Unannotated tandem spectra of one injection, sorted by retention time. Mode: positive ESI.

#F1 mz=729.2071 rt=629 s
263.007 , 1
273.161 , 1
327.995 , 1
344.977 , 1
346.012 , 1
346.991 , 1
477.082 , 1
484.076 , 1
486.058 , 1
497.086 , 1
585.125 , 1
647.236 , 1
657.167 , 1
675.182 , 1
711.205 , 2
712.213 , 1
713.221 , 1
729.215 , 100

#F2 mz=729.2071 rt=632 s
252.129 , 1
302.971 , 1
312.987 , 3
324.004 , 3
345.080 , 2
346.210 , 1
360.933 , 2
373.091 , 2
375.004 , 5
410.009 , 2
428.016 , 1
430.029 , 4
454.052 , 2
474.045 , 2
475.069 , 2
481.123 , 1
493.069 , 1
501.108 , 2
511.171 , 2
577.181 , 2
598.696 , 1
613.172 , 2
614.269 , 1
615.273 , 3
633.118 , 2
647.235 , 3
648.235 , 3
666.190 , 2
670.157 , 4
674.235 , 2
682.218 , 2
711.193 , 3
712.248 , 3
712.418 , 4
713.213 , 2
729.215 , 100

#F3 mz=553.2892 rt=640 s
107.968 , 4
143.080 , 2
183.110 , 3
209.124 , 2
223.004 , 3
237.091 , 2
253.061 , 1
263.057 , 2
264.163 , 3
267.154 , 3
283.098 , 1
291.069 , 3
293.155 , 3
295.069 , 1
322.152 , 2
324.060 , 2
327.066 , 1
328.081 , 4
329.081 , 4
329.101 , 2
346.094 , 2
375.089 , 5
386.047 , 1
398.114 , 2
439.254 , 2
459.267 , 2
469.020 , 4
473.202 , 2
489.178 , 3
507.188 , 18
508.190 , 3
509.275 , 2
512.195 , 2
537.226 , 1
537.296 , 3
553.296 , 100

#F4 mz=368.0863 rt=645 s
84.959 , 26
89.058 , 5
116.986 , 7
129.104 , 7
176.066 , 9
179.040 , 5
207.136 , 5
211.018 , 9
236.128 , 4
239.011 , 12
239.037 , 5
253.063 , 5
254.042 , 11
258.030 , 4
263.048 , 13
265.085 , 11
279.042 , 7
280.042 , 6
281.058 , 63
281.081 , 25
282.058 , 27
283.075 , 100
284.066 , 6
299.069 , 35
300.073 , 6
301.082 , 7
302.088 , 6
309.059 , 8
311.091 , 50
312.094 , 6
327.064 , 44
328.081 , 9
328.136 , 4
329.101 , 16
345.074 , 5
351.063 , 7

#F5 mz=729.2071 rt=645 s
151.099 , 1
327.998 , 1
356.200 , 1
363.097 , 1
383.017 , 1
386.020 , 1
414.016 , 1
428.009 , 1
430.016 , 1
432.018 , 1
446.147 , 1
459.530 , 1
470.064 , 1
484.031 , 1
487.162 , 1
507.085 , 1
510.077 , 1
518.087 , 1
557.088 , 1
567.078 , 1
576.111 , 1
585.124 , 2
585.390 , 1
586.177 , 1
647.240 , 1
648.235 , 1
649.234 , 1
651.198 , 1
652.812 , 1
656.163 , 1
663.196 , 1
681.201 , 1
691.079 , 1
711.205 , 2
713.207 , 1
729.215 , 100

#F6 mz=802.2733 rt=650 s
247.106 , 33
248.109 , 4
249.121 , 8
263.101 , 6
319.035 , 9
320.040 , 2
321.051 , 18
322.054 , 4
337.046 , 52
338.049 , 8
363.060 , 2
418.066 , 2
472.118 , 2
543.151 , 9
544.152 , 3
561.162 , 100
562.165 , 29
563.166 , 7
802.279 , 2

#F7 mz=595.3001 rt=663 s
66.030 , 2
201.120 , 1
235.109 , 1
271.096 , 1
284.204 , 1
294.178 , 1
295.109 , 1
295.176 , 2
306.181 , 1
326.335 , 1
337.056 , 1
340.153 , 1
356.082 , 2
361.221 , 1
377.174 , 1
395.167 , 1
397.245 , 1
398.229 , 1
423.216 , 1
447.915 , 1
470.926 , 1
495.290 , 1
496.292 , 1
511.139 , 1
529.104 , 1
536.069 , 1
547.186 , 1
552.323 , 1
595.306 , 100

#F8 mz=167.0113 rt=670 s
56.051 , 3
57.072 , 3
60.984 , 4
69.032 , 5
78.996 , 12
84.011 , 10
84.082 , 2
84.960 , 100
85.116 , 3
88.981 , 20
94.965 , 11
95.941 , 6
98.982 , 7
102.984 , 10
108.964 , 3
110.009 , 21
125.117 , 3
128.026 , 2
128.061 , 4
129.100 , 8
130.009 , 3
130.159 , 7
150.026 , 14
151.052 , 7
152.035 , 6

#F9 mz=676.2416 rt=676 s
85.099 , 1
169.103 , 1
177.102 , 1
195.072 , 2
203.085 , 1
205.096 , 3
266.093 , 2
275.010 , 1
306.070 , 1
336.187 , 1
360.033 , 1
379.054 , 1
386.110 , 1
402.094 , 1
405.305 , 1
413.104 , 1
428.080 , 1
463.161 , 1
497.130 , 2
507.114 , 1
518.260 , 1
544.166 , 1
563.240 , 1
574.178 , 1
589.218 , 1
595.275 , 1
600.176 , 1
614.156 , 2
625.176 , 1
658.228 , 2
659.169 , 1
676.248 , 100

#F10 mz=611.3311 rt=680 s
165.100 , 1
208.121 , 1
210.110 , 1
221.083 , 1
234.114 , 1
251.098 , 1
279.041 , 1
283.121 , 1
284.128 , 1
308.192 , 1
351.201 , 3
352.204 , 2
357.068 , 1
383.227 , 1
397.134 , 1
411.257 , 1
414.151 , 2
434.116 , 1
451.214 , 1
466.160 , 1
483.234 , 1
492.310 , 1
496.159 , 2
497.161 , 1
511.272 , 2
512.283 , 2
523.308 , 1
551.317 , 4
552.340 , 1
569.574 , 1
573.094 , 1
577.255 , 1
596.266 , 1
597.267 , 1
608.511 , 1
611.338 , 100

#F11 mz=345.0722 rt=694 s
86.095 , 87
95.086 , 5
98.070 , 12
134.092 , 13
166.990 , 33
190.070 , 30
204.052 , 36
219.059 , 4
221.196 , 18
222.856 , 22
230.013 , 7
232.144 , 6
232.177 , 5
233.152 , 22
235.067 , 17
236.069 , 25
239.892 , 12
281.095 , 5
283.162 , 24
299.071 , 100
300.893 , 9
305.214 , 45
307.190 , 15
317.124 , 5
331.089 , 11

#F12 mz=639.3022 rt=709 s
72.081 , 2
193.060 , 2
221.061 , 2
239.070 , 10
240.075 , 3
257.082 , 3
286.137 , 2
295.099 , 2
303.056 , 2
312.099 , 2
320.103 , 1
339.173 , 2
350.172 , 2
351.111 , 4
357.112 , 1
381.140 , 3
391.138 , 2
393.177 , 2
410.193 , 3
421.174 , 5
422.178 , 2
423.194 , 2
439.188 , 12
440.187 , 4
478.209 , 1
495.211 , 3
523.199 , 2
567.252 , 2
580.264 , 2
592.302 , 4
593.311 , 2
594.315 , 2
609.309 , 3
621.285 , 2
622.266 , 2
639.308 , 100

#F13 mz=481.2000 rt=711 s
97.993 , 1
135.018 , 1
137.985 , 2
142.018 , 1
155.050 , 2
191.048 , 1
193.066 , 3
195.080 , 2
199.074 , 3
201.124 , 1
213.092 , 1
221.060 , 5
222.065 , 1
239.070 , 45
239.107 , 2
240.075 , 5
241.077 , 1
254.078 , 1
257.082 , 6
277.086 , 1
281.082 , 3
283.097 , 7
284.099 , 1
299.093 , 6
337.102 , 1
421.173 , 5
481.205 , 100

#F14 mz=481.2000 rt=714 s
100.112 , 1
112.005 , 1
155.047 , 1
165.104 , 1
181.068 , 1
183.147 , 2
184.065 , 1
186.083 , 1
193.066 , 2
194.011 , 1
195.053 , 1
195.081 , 1
200.081 , 2
211.077 , 1
221.058 , 1
239.071 , 26
240.075 , 3
241.061 , 2
247.110 , 1
257.079 , 1
263.105 , 2
269.162 , 2
278.810 , 1
281.079 , 5
282.086 , 1
283.095 , 3
299.095 , 3
303.065 , 3
304.134 , 1
305.085 , 1
315.802 , 2
323.270 , 1
370.857 , 1
382.821 , 1
421.176 , 2
481.206 , 100

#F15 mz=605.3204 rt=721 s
89.060 , 2
122.058 , 1
133.088 , 1
183.086 , 1
221.139 , 1
228.099 , 1
265.167 , 1
303.147 , 1
306.200 , 1
307.265 , 2
313.026 , 1
315.161 , 1
330.035 , 3
332.157 , 1
376.786 , 1
389.217 , 1
393.222 , 1
394.220 , 1
405.208 , 1
415.247 , 1
467.206 , 1
468.335 , 1
489.232 , 1
493.208 , 1
505.203 , 1
526.944 , 1
561.313 , 1
587.310 , 2
589.335 , 1
590.319 , 2
605.327 , 100

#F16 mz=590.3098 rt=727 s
81.017 , 2
140.069 , 2
172.069 , 1
209.124 , 2
229.105 , 1
231.108 , 2
232.113 , 2
269.008 , 3
305.926 , 2
307.183 , 2
308.192 , 4
351.988 , 5
389.205 , 1
392.010 , 2
393.011 , 3
396.166 , 1
400.262 , 1
410.998 , 1
411.193 , 1
420.093 , 2
421.774 , 2
430.215 , 1
443.224 , 1
464.848 , 2
470.776 , 1
483.279 , 1
484.822 , 2
489.224 , 2
502.199 , 1
503.090 , 1
505.232 , 2
523.229 , 1
526.190 , 1
535.133 , 1
574.104 , 1
590.315 , 100

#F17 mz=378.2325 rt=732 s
73.064 , 3
84.081 , 14
86.097 , 3
88.075 , 3
123.005 , 9
123.940 , 2
162.054 , 4
178.121 , 47
179.123 , 7
181.097 , 2
229.079 , 2
261.132 , 4
278.136 , 100
279.140 , 16
279.810 , 2
280.145 , 3
281.913 , 5
306.156 , 6
309.182 , 9
311.075 , 2
315.068 , 3
378.237 , 54

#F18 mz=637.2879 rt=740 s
111.023 , 1
129.052 , 4
166.087 , 3
193.065 , 3
195.080 , 1
211.049 , 3
211.073 , 1
221.088 , 1
237.053 , 1
239.069 , 4
252.052 , 2
255.072 , 1
319.039 , 1
394.232 , 1
412.188 , 2
419.895 , 4
421.173 , 3
422.172 , 2
437.161 , 1
438.144 , 2
439.186 , 1
455.183 , 3
488.230 , 1
513.176 , 1
521.728 , 1
536.308 , 1
536.937 , 2
547.287 , 1
571.324 , 1
573.177 , 3
596.245 , 3
603.237 , 1
610.253 , 2
620.291 , 2
622.280 , 3
637.295 , 100

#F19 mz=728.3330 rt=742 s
197.038 , 1
198.149 , 2
201.118 , 1
212.019 , 1
242.034 , 1
251.086 , 1
255.079 , 1
276.092 , 1
277.076 , 1
293.059 , 1
296.069 , 1
315.069 , 1
338.081 , 1
355.120 , 1
379.143 , 1
397.133 , 1
414.155 , 2
444.119 , 1
463.160 , 1
469.210 , 2
486.213 , 1
487.213 , 1
496.160 , 2
497.167 , 1
514.169 , 1
529.178 , 1
562.427 , 1
597.244 , 3
598.248 , 2
609.263 , 1
626.271 , 1
628.292 , 1
655.272 , 1
710.325 , 1
711.325 , 1
728.339 , 100

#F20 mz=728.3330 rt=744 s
181.099 , 1
196.994 , 1
198.040 , 1
198.150 , 1
215.175 , 1
224.059 , 1
228.039 , 1
237.036 , 1
255.079 , 1
269.092 , 1
279.041 , 1
286.060 , 1
296.078 , 1
310.046 , 1
314.052 , 1
314.070 , 1
315.061 , 1
317.056 , 1
322.121 , 1
339.064 , 1
386.135 , 1
397.128 , 1
414.156 , 3
415.159 , 1
468.162 , 1
469.157 , 1
469.210 , 3
486.213 , 1
495.148 , 1
496.163 , 3
497.163 , 1
514.169 , 2
597.246 , 2
710.330 , 2
711.333 , 2
728.341 , 100

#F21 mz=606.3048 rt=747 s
73.047 , 1
223.102 , 1
224.090 , 1
324.191 , 1
355.067 , 1
405.212 , 4
406.210 , 1
407.228 , 1
424.205 , 1
505.225 , 2
525.168 , 1
588.288 , 1
606.310 , 100

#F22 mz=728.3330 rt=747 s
198.149 , 2
208.030 , 1
252.048 , 1
255.079 , 1
270.066 , 1
294.203 , 1
314.057 , 1
315.063 , 1
338.153 , 1
352.160 , 1
377.122 , 1
388.809 , 1
397.129 , 1
414.157 , 6
415.157 , 1
422.126 , 1
468.169 , 1
469.213 , 2
470.213 , 1
486.214 , 1
487.215 , 1
496.162 , 4
497.162 , 1
514.170 , 2
597.244 , 3
626.270 , 1
710.321 , 2
728.341 , 100

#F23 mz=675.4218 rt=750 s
84.081 , 6
102.091 , 5
144.103 , 5
183.113 , 6
201.124 , 31
202.126 , 2
233.187 , 11
234.191 , 2
241.119 , 5
243.134 , 100
244.138 , 9
245.140 , 3
315.191 , 4
361.243 , 6
401.239 , 6
402.241 , 3
433.302 , 52
434.305 , 13
435.307 , 3
443.249 , 20
444.249 , 3
675.429 , 83

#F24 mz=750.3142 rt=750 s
96.042 , 1
140.066 , 1
222.016 , 1
232.008 , 1
253.062 , 1
288.169 , 1
290.204 , 1
319.036 , 1
321.024 , 1
337.046 , 2
338.048 , 1
390.139 , 1
402.068 , 1
408.246 , 1
432.116 , 1
445.220 , 1
447.250 , 1
459.148 , 1
483.127 , 1
491.175 , 1
499.182 , 1
536.158 , 1
596.122 , 1
603.234 , 1
620.646 , 1
661.353 , 1
750.322 , 100

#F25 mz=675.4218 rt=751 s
84.080 , 8
88.039 , 3
102.091 , 9
144.102 , 4
154.088 , 3
183.112 , 4
201.124 , 39
202.127 , 5
233.187 , 14
241.120 , 6
243.134 , 100
244.138 , 14
315.192 , 3
361.243 , 3
401.239 , 9
402.248 , 3
433.303 , 46
434.305 , 14
435.306 , 3
443.250 , 20
444.257 , 3
515.308 , 3
558.330 , 3
675.428 , 91

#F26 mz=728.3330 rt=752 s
198.023 , 1
234.002 , 1
287.081 , 1
299.069 , 1
315.167 , 1
316.156 , 1
327.098 , 1
352.091 , 1
381.139 , 1
383.172 , 1
397.135 , 1
414.155 , 6
418.133 , 1
442.147 , 1
451.199 , 1
468.192 , 1
469.211 , 2
495.175 , 1
496.162 , 3
497.161 , 1
498.177 , 2
499.360 , 1
514.170 , 1
516.182 , 1
552.136 , 1
562.993 , 1
578.972 , 1
597.241 , 1
598.239 , 1
639.862 , 1
667.198 , 1
681.208 , 1
710.330 , 2
711.207 , 1
711.335 , 1
728.340 , 100

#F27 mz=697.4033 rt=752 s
106.062 , 2
122.058 , 1
123.005 , 1
133.085 , 1
166.086 , 2
166.099 , 1
183.111 , 3
223.107 , 2
251.174 , 1
283.127 , 2
284.196 , 1
324.003 , 1
383.227 , 4
422.044 , 1
423.218 , 1
426.051 , 1
443.203 , 2
465.227 , 1
483.242 , 15
484.243 , 3
484.411 , 1
503.361 , 2
513.621 , 1
543.130 , 1
566.509 , 1
576.197 , 1
598.280 , 1
610.646 , 1
612.329 , 1
612.834 , 1
617.198 , 1
626.273 , 1
632.101 , 1
638.286 , 1
694.079 , 1
697.410 , 100

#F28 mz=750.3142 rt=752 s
203.080 , 1
222.128 , 1
259.138 , 1
293.048 , 1
319.039 , 1
323.021 , 1
333.076 , 1
337.050 , 1
409.254 , 1
414.311 , 1
420.118 , 1
430.128 , 1
461.143 , 1
471.121 , 1
508.220 , 1
536.148 , 1
540.214 , 1
585.255 , 1
618.263 , 1
653.863 , 1
662.127 , 1
662.661 , 1
664.344 , 1
733.182 , 1
750.320 , 100

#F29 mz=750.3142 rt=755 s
98.072 , 1
106.064 , 1
195.077 , 1
211.108 , 3
236.979 , 1
246.117 , 2
272.030 , 1
275.048 , 1
317.017 , 2
317.189 , 1
318.175 , 3
319.045 , 1
342.152 , 1
358.068 , 2
405.152 , 1
407.235 , 1
408.261 , 1
449.856 , 1
468.252 , 1
472.144 , 1
480.182 , 1
521.120 , 1
541.203 , 1
544.296 , 1
554.121 , 1
570.196 , 2
597.238 , 1
622.231 , 1
655.163 , 1
704.197 , 1
734.203 , 1
735.212 , 1
747.062 , 1
750.322 , 100

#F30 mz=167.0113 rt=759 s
56.964 , 12
66.019 , 4
68.981 , 5
77.023 , 3
78.998 , 13
84.959 , 100
85.947 , 3
86.956 , 5
87.955 , 6
88.981 , 13
98.058 , 5
98.983 , 13
99.026 , 4
112.965 , 4
114.969 , 3
124.995 , 2
126.089 , 4
128.026 , 6
130.009 , 3
139.076 , 4
148.118 , 2
149.071 , 35
152.073 , 3

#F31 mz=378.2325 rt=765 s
73.064 , 3
84.080 , 8
107.967 , 2
123.007 , 2
137.105 , 4
149.066 , 4
151.147 , 3
160.110 , 7
174.125 , 5
178.120 , 100
179.123 , 4
180.127 , 4
186.167 , 3
229.100 , 5
232.909 , 2
239.073 , 6
248.149 , 3
251.103 , 2
260.123 , 3
278.137 , 69
278.851 , 3
279.140 , 17
280.145 , 4
296.098 , 2
297.112 , 10
304.128 , 2
314.149 , 8
315.124 , 4
335.053 , 2
339.090 , 2
361.178 , 6
378.236 , 48

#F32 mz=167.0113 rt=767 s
55.932 , 3
65.039 , 5
70.064 , 5
78.998 , 5
84.960 , 100
86.020 , 4
86.994 , 9
88.982 , 32
95.059 , 2
98.985 , 16
105.070 , 3
121.075 , 6
128.026 , 14
128.053 , 3
130.024 , 6
133.105 , 2

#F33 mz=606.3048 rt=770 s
106.061 , 4
107.969 , 1
140.065 , 2
147.077 , 1
205.100 , 5
208.096 , 1
235.106 , 1
264.017 , 2
313.126 , 2
315.118 , 1
317.171 , 1
322.171 , 1
324.189 , 1
355.071 , 5
394.196 , 1
405.216 , 1
406.189 , 4
406.210 , 2
408.205 , 1
410.993 , 1
424.206 , 1
425.206 , 1
439.730 , 1
453.861 , 3
462.800 , 3
475.845 , 1
516.122 , 2
521.195 , 2
579.271 , 1
589.319 , 1
606.310 , 100

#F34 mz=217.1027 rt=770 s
55.932 , 58
57.069 , 29
61.011 , 16
70.067 , 9
72.987 , 5
79.001 , 20
83.087 , 20
84.959 , 20
89.041 , 89
91.052 , 19
93.974 , 30
94.965 , 64
96.960 , 100
107.083 , 24
107.999 , 5
116.976 , 19
118.920 , 5
129.072 , 25
130.006 , 62
132.050 , 26
138.088 , 13
138.962 , 12
146.018 , 9
147.085 , 16
149.134 , 9
158.104 , 14
159.079 , 21
176.069 , 68
177.089 , 47
186.139 , 67
191.120 , 41
191.155 , 3
199.055 , 5
203.144 , 21
205.125 , 19

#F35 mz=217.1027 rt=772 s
57.068 , 10
60.040 , 14
61.009 , 13
71.085 , 5
73.064 , 17
89.040 , 100
89.983 , 7
92.951 , 10
96.090 , 10
96.960 , 41
97.010 , 11
98.068 , 3
105.067 , 9
112.980 , 10
116.069 , 11
122.973 , 10
138.963 , 28
148.020 , 22
163.076 , 17
172.133 , 6
175.116 , 11
178.097 , 3
191.105 , 7
192.143 , 8
200.096 , 13
202.142 , 26
205.123 , 24
217.106 , 52

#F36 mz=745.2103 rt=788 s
213.138 , 1
288.130 , 1
315.181 , 1
329.170 , 1
362.999 , 1
363.163 , 1
366.027 , 1
366.993 , 1
408.206 , 1
432.066 , 1
446.030 , 2
468.073 , 1
469.294 , 1
480.095 , 1
483.248 , 1
486.057 , 1
551.286 , 1
559.097 , 1
568.931 , 1
569.305 , 3
587.317 , 4
596.127 , 2
614.119 , 1
648.202 , 1
662.760 , 1
673.050 , 1
683.163 , 1
699.217 , 1
709.186 , 2
727.207 , 3
728.208 , 1
729.204 , 2
730.200 , 4
731.208 , 4
745.218 , 100

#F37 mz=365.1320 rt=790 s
74.096 , 16
84.079 , 8
98.072 , 22
130.088 , 19
131.004 , 7
137.119 , 9
138.054 , 10
151.086 , 11
199.017 , 9
201.105 , 7
206.003 , 11
208.955 , 18
210.913 , 9
234.124 , 9
235.109 , 8
238.925 , 7
243.100 , 9
247.148 , 8
247.996 , 6
251.915 , 21
260.112 , 10
264.900 , 7
265.142 , 14
265.891 , 9
266.884 , 8
267.095 , 14
267.132 , 6
267.901 , 12
270.937 , 7
273.012 , 7
291.022 , 7
324.178 , 9
328.227 , 23
332.893 , 16
338.155 , 7
365.136 , 100

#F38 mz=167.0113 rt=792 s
67.053 , 8
67.935 , 22
73.076 , 2
78.996 , 8
82.000 , 3
84.960 , 100
85.001 , 12
86.053 , 3
88.982 , 33
92.048 , 14
93.071 , 8
98.985 , 16
113.952 , 4
114.045 , 14
123.090 , 5
126.074 , 4
128.026 , 6
129.033 , 11
130.013 , 6

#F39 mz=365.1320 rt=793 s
58.072 , 7
60.081 , 4
71.087 , 10
98.982 , 7
124.008 , 3
127.016 , 7
152.055 , 5
165.089 , 5
188.095 , 7
200.145 , 4
202.107 , 3
203.179 , 9
207.111 , 3
213.913 , 5
219.114 , 4
229.095 , 3
230.122 , 8
231.128 , 10
237.108 , 4
241.064 , 9
243.100 , 4
261.910 , 5
265.118 , 6
266.864 , 4
279.123 , 3
282.151 , 3
285.085 , 5
286.890 , 7
287.136 , 14
290.987 , 4
305.673 , 5
308.186 , 3
311.149 , 5
324.322 , 4
327.198 , 3
365.137 , 100

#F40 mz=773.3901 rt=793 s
140.067 , 4
167.113 , 1
305.136 , 1
305.170 , 1
320.108 , 2
320.831 , 2
331.929 , 1
384.121 , 1
430.111 , 1
431.255 , 2
496.238 , 2
556.837 , 1
568.305 , 2
569.124 , 2
572.052 , 3
586.837 , 1
597.242 , 1
598.322 , 1
646.153 , 2
654.654 , 3
665.532 , 1
727.392 , 1
758.320 , 1
773.398 , 100

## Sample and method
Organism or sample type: Streptomyces sp.
Study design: An endophytic Streptomyces strain from Citrus was cultured in two media and analysed by LC-MS for molecular networking. Culture broth (Meio) and mycelium (Micelio) extracts, some with XAD resin, were compared.
Strain: CBMAI 2043
Material: culture broth
Data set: Endophytic Streptomyces sp. CBMAI 2043
Repository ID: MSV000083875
